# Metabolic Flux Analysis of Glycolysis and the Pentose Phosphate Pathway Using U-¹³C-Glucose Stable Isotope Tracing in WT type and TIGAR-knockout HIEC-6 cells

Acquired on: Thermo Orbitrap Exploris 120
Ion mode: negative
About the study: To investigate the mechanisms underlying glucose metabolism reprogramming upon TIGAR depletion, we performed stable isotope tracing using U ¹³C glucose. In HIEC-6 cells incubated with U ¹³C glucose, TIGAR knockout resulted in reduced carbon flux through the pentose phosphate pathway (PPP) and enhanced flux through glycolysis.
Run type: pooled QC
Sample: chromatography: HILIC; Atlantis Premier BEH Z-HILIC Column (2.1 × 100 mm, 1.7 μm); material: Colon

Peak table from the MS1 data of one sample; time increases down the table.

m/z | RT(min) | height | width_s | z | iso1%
440.132 | 5.99 | 1.1e6 | 3 | 1 | 19
219.563 | 5.99 | 2.7e5 | 3 | 2 | 21
288.977 | 5.99 | 2.9e5 | 2 | - | -
540.058 | 6.00 | 2.9e5 | 3 | 1 | 29
74.025 | 6.00 | 2.4e5 | 3 | - | -
282.958 | 6.00 | 2.1e5 | 13 | - | -
351.104 | 6.00 | 4.4e5 | 2 | 1 | 14
302.993 | 6.00 | 2.9e5 | 2 | - | -
453.076 | 6.00 | 2.0e5 | 3 | - | -
203.067 | 6.01 | 8.9e5 | 2 | 1 | 7
168.043 | 6.01 | 1.9e5 | 1 | - | -
192.911 | 6.01 | 1.2e6 | 2 | - | -
273.883 | 6.01 | 8.5e5 | 7 | - | -
191.984 | 6.01 | 3.3e5 | 25 | - | -
99.926 | 6.01 | 3.0e5 | 4 | - | -
274.880 | 6.01 | 2.8e5 | 8 | - | -
402.995 | 6.01 | 2.4e5 | 5 | 1 | 15
270.889 | 6.01 | 2.3e5 | 7 | - | -
314.930 | 6.01 | 2.2e5 | 11 | - | -
117.929 | 6.02 | 9.7e5 | 2 | - | -
133.014 | 6.02 | 1.9e5 | 4 | - | -
482.995 | 6.02 | 2.1e5 | 25 | - | -
192.911 | 6.03 | 1.3e6 | 4 | - | -
141.017 | 6.04 | 1.1e6 | 4 | - | -
117.929 | 6.04 | 1.0e6 | 1 | - | -
319.044 | 6.04 | 5.9e5 | 3 | 1 | 10
274.961 | 6.04 | 2.7e5 | 2 | - | -
88.040 | 6.04 | 2.0e5 | 21 | - | -
132.030 | 6.04 | 1.3e6 | 2 | 1 | 5
175.036 | 6.04 | 3.8e5 | 2 | - | -
133.014 | 6.04 | 3.3e5 | 1 | - | -
115.004 | 6.04 | 1.9e5 | 6 | - | -
118.927 | 6.04 | 3.1e5 | 13 | - | -
158.939 | 6.05 | 6.8e5 | 8 | - | -
242.080 | 6.06 | 4.9e5 | 6 | 1 | 10
280.036 | 6.06 | 1.9e5 | 5 | - | -
117.929 | 6.07 | 1.1e6 | 2 | - | -
536.069 | 6.07 | 9.7e5 | 2 | 1 | 16
236.971 | 6.07 | 8.2e5 | 32 | - | -
154.062 | 6.07 | 2.6e5 | 12 | - | -
141.017 | 6.07 | 9.6e5 | 2 | - | -
133.014 | 6.08 | 4.6e5 | 5 | - | -
117.929 | 6.09 | 1.2e6 | 2 | - | -
114.934 | 6.09 | 5.4e5 | 2 | - | -
96.960 | 6.09 | 4.1e5 | 2 | - | -
141.017 | 6.09 | 1.0e6 | 3 | - | -
177.903 | 6.10 | 3.9e5 | 9 | - | -
192.911 | 6.10 | 1.3e6 | 2 | - | -
176.895 | 6.10 | 1.0e6 | 11 | - | -
178.884 | 6.10 | 3.2e5 | 3 | - | -
259.022 | 6.11 | 1.7e6 | 2 | 1 | 9
236.953 | 6.11 | 8.6e5 | 11 | - | -
319.044 | 6.11 | 4.3e5 | 2 | 1 | 13
98.949 | 6.11 | 3.0e5 | 32 | - | -
177.903 | 6.11 | 3.2e5 | 1 | - | -
304.979 | 6.11 | 2.6e5 | 11 | - | -
284.920 | 6.11 | 2.5e5 | 7 | - | -
272.000 | 6.12 | 2.3e5 | 3 | - | -
316.890 | 6.12 | 1.9e5 | 2 | 1 | 30
358.948 | 6.12 | 1.5e6 | 1 | 1 | 8
98.956 | 6.12 | 3.8e5 | 1 | - | -
89.024 | 6.12 | 3.4e5 | 31 | - | -
418.969 | 6.12 | 2.9e5 | 2 | - | -
371.925 | 6.12 | 2.8e5 | 1 | - | -
352.849 | 6.12 | 2.3e5 | 1 | 1 | 23
178.884 | 6.13 | 7.6e5 | 2 | - | -
216.909 | 6.13 | 7.0e5 | 1 | - | -
356.990 | 6.13 | 4.3e5 | 1 | - | -
268.916 | 6.13 | 3.4e5 | 4 | - | -
198.893 | 6.13 | 2.1e5 | 2 | - | -
136.892 | 6.13 | 9.8e5 | 12 | - | -
156.927 | 6.13 | 2.7e5 | 3 | - | -
120.032 | 6.13 | 1.9e5 | 43 | - | -
141.017 | 6.14 | 7.7e5 | 3 | - | -
611.064 | 6.14 | 7.0e5 | 2 | 1 | 15
377.994 | 6.14 | 4.1e5 | 2 | - | -
99.926 | 6.14 | 3.6e5 | 4 | - | -
181.878 | 6.14 | 2.9e5 | 2 | - | -
257.845 | 6.14 | 1.2e6 | 2 | - | -
276.842 | 6.14 | 6.2e5 | 2 | - | -
203.087 | 6.14 | 5.2e5 | 4 | - | -
176.917 | 6.14 | 3.9e5 | 2 | - | -
349.812 | 6.14 | 3.6e5 | 2 | - | -
456.808 | 6.14 | 3.3e5 | 2 | - | -
195.927 | 6.14 | 2.7e5 | 2 | - | -
236.884 | 6.14 | 2.5e5 | 2 | - | -
731.013 | 6.14 | 2.3e5 | 1 | - | -
79.957 | 6.14 | 2.3e5 | 2 | - | -
523.048 | 6.14 | 2.2e5 | 3 | - | -
348.814 | 6.14 | 2.2e5 | 2 | - | -
218.905 | 6.14 | 1.9e5 | 2 | - | -
197.885 | 6.15 | 1.6e6 | 2 | 1 | 12
261.835 | 6.15 | 1.5e6 | 2 | 1 | 17
180.883 | 6.15 | 8.7e5 | 2 | 1 | 13
97.959 | 6.15 | 5.5e5 | 2 | - | -
336.859 | 6.15 | 4.2e5 | 2 | - | -
177.888 | 6.15 | 3.8e5 | 2 | - | -
213.899 | 6.15 | 3.1e5 | 3 | - | -
178.844 | 6.15 | 2.6e5 | 5 | - | -
181.881 | 6.15 | 2.2e5 | 2 | - | -
174.937 | 6.15 | 1.5e6 | 3 | - | -
135.895 | 6.15 | 4.3e5 | 17 | - | -
180.842 | 6.15 | 2.8e5 | 4 | - | -
143.916 | 6.16 | 2.1e5 | 5 | - | -
197.895 | 6.16 | 8.1e5 | 2 | - | -
276.821 | 6.16 | 6.3e5 | 2 | 1 | 29
316.779 | 6.16 | 4.5e5 | 3 | 1 | 33
278.810 | 6.16 | 3.1e5 | 3 | 1 | 27
252.915 | 6.16 | 2.9e5 | 3 | - | -
372.808 | 6.16 | 2.3e5 | 2 | 1 | 28
214.859 | 6.17 | 1.5e6 | 2 | - | -
588.075 | 6.17 | 1.2e6 | 2 | 1 | 20
292.837 | 6.17 | 7.7e5 | 2 | 1 | 16
176.895 | 6.17 | 7.5e5 | 1 | - | -
199.851 | 6.17 | 6.2e5 | 2 | - | -
275.872 | 6.17 | 3.5e5 | 2 | - | -
256.862 | 6.17 | 3.5e5 | 2 | - | -
146.046 | 6.17 | 1.9e5 | 1 | - | -
96.970 | 6.18 | 1.7e6 | 6 | - | -
117.929 | 6.18 | 1.2e6 | 2 | - | -
270.889 | 6.18 | 2.4e5 | 7 | - | -
284.920 | 6.18 | 2.1e5 | 9 | - | -
176.895 | 6.19 | 1.2e6 | 3 | - | -
191.984 | 6.19 | 3.4e5 | 3 | - | -
192.911 | 6.19 | 1.6e6 | 4 | - | -
236.953 | 6.19 | 9.4e5 | 9 | - | -
273.883 | 6.19 | 9.0e5 | 8 | 1 | 12
114.934 | 6.19 | 6.0e5 | 3 | - | -
274.880 | 6.19 | 2.8e5 | 7 | - | -
154.947 | 6.19 | 2.1e5 | 7 | - | -
196.910 | 6.20 | 4.1e5 | 8 | - | -
177.903 | 6.21 | 4.2e5 | 6 | - | -
136.892 | 6.21 | 8.6e5 | 4 | - | -
314.930 | 6.21 | 2.2e5 | 8 | - | -
117.929 | 6.22 | 1.3e6 | 2 | - | -
196.903 | 6.22 | 6.5e5 | 8 | - | -
350.860 | 6.22 | 3.7e5 | 8 | - | -
213.908 | 6.22 | 2.8e5 | 7 | - | -
141.017 | 6.22 | 1.1e6 | 5 | - | -
481.000 | 6.22 | 3.8e5 | 27 | - | -
114.934 | 6.22 | 6.1e5 | 3 | - | -
259.022 | 6.22 | 3.3e5 | 3 | - | -
118.927 | 6.23 | 3.7e5 | 5 | - | -
282.958 | 6.23 | 1.9e5 | 6 | - | -
192.911 | 6.25 | 1.4e6 | 1 | - | -
176.895 | 6.25 | 1.2e6 | 6 | - | -
481.998 | 6.25 | 4.1e5 | 11 | - | -
141.017 | 6.26 | 1.0e6 | 5 | - | -
275.089 | 6.26 | 3.2e5 | 3 | - | -
136.892 | 6.27 | 7.7e5 | 8 | - | -
134.047 | 6.27 | 4.9e5 | 2 | - | -
178.884 | 6.27 | 3.9e5 | 1 | - | -
168.989 | 6.29 | 6.8e5 | 4 | - | -
191.984 | 6.29 | 3.6e5 | 21 | - | -
659.885 | 6.29 | 2.9e5 | 8 | - | -
660.883 | 6.29 | 6.8e5 | 9 | - | -
96.960 | 6.29 | 6.4e5 | 2 | - | -
447.063 | 6.29 | 1.9e5 | 10 | - | -
236.903 | 6.29 | 1.9e5 | 5 | - | -
584.888 | 6.30 | 8.2e5 | 11 | - | -
194.901 | 6.30 | 4.9e5 | 2 | - | -
275.872 | 6.30 | 3.9e5 | 6 | 1 | 15
625.948 | 6.30 | 3.0e5 | 7 | - | -
621.929 | 6.30 | 5.9e5 | 6 | - | -
481.942 | 6.30 | 4.6e5 | 6 | - | -
545.434 | 6.30 | 3.8e5 | 3 | 2 | 55
392.903 | 6.30 | 3.8e5 | 4 | 1 | 19
533.948 | 6.30 | 3.5e5 | 4 | - | -
527.958 | 6.30 | 3.5e5 | 5 | 1 | 17
625.934 | 6.30 | 2.9e5 | 4 | 1 | 27
809.924 | 6.30 | 2.6e5 | 4 | 2 | 57
609.961 | 6.30 | 2.6e5 | 6 | 1 | 23
197.895 | 6.31 | 1.1e6 | 2 | 1 | 15
263.475 | 6.31 | 8.8e5 | 5 | 2 | 21
201.026 | 6.31 | 6.7e5 | 5 | 1 | 9
168.989 | 6.31 | 6.6e5 | 1 | - | -
534.447 | 6.31 | 5.6e5 | 4 | 2 | 45
603.956 | 6.31 | 5.1e5 | 5 | - | -
427.851 | 6.31 | 4.6e5 | 6 | - | -
563.406 | 6.31 | 3.2e5 | 6 | 1 | 29
573.897 | 6.31 | 3.0e5 | 8 | - | -
281.448 | 6.31 | 2.7e5 | 3 | - | -
826.895 | 6.31 | 2.7e5 | 3 | 2 | 123
410.914 | 6.31 | 2.4e5 | 4 | 1 | 22
573.398 | 6.31 | 2.2e5 | 6 | - | -
816.905 | 6.31 | 2.1e5 | 4 | 2 | 83
134.047 | 6.31 | 1.6e6 | 6 | 1 | 8
280.949 | 6.31 | 1.3e6 | 6 | - | -
178.884 | 6.31 | 1.3e6 | 3 | - | -
280.450 | 6.31 | 6.4e5 | 6 | - | -
622.927 | 6.31 | 5.1e5 | 6 | 1 | 42
565.955 | 6.31 | 3.3e5 | 3 | - | -
798.931 | 6.31 | 2.7e5 | 3 | 2 | 81
217.003 | 6.32 | 1.2e6 | 12 | 1 | 8
482.940 | 6.32 | 8.1e5 | 5 | - | -
96.960 | 6.32 | 6.4e5 | 2 | - | -
247.057 | 6.32 | 5.8e5 | 4 | - | -
191.020 | 6.32 | 3.2e5 | 5 | - | -
198.893 | 6.32 | 3.2e5 | 5 | - | -
605.914 | 6.32 | 2.3e5 | 5 | - | -
